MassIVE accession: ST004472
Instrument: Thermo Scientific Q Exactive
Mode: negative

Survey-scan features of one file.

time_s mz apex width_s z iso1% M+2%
942 281.107 8.1e5 16 - - -
944 263.097 8.4e5 19 1 12 -
966 426.022 7.6e5 87 - - -
976 505.987 2.2e6 55 1 12 4
976 201.025 1.8e6 150 - - -
977 194.905 8.5e5 15 - - -
979 133.014 4.9e6 114 1 5 1
979 78.959 7.2e5 6 - - -
980 75.008 1.7e6 169 - - -
988 111.008 1.4e6 53 - - -
989 191.019 1.9e7 54 1 7 -
1014 131.082 3.7e6 50 - - -
1016 194.905 8.8e5 84 - - -
1029 126.905 1.9e6 85 - - -
1033 235.953 1.1e6 79 - - -
1045 94.980 2.2e6 172 - - -
1045 155.001 6.8e6 187 1 2 -
1045 278.000 8.0e5 79 - - -
1045 146.101 7.8e5 35 - - -
1047 145.098 1.2e7 36 - - -
1077 96.969 7.8e6 97 - - -
1077 78.959 1.4e6 98 - - -
1080 121.029 4.4e6 3 1 7 -
1080 105.038 1.2e6 3 - - -
1080 115.040 9.4e5 164 1 5 -
1080 89.024 7.8e5 3 1 3 -
1080 167.065 7.4e5 3 - - -
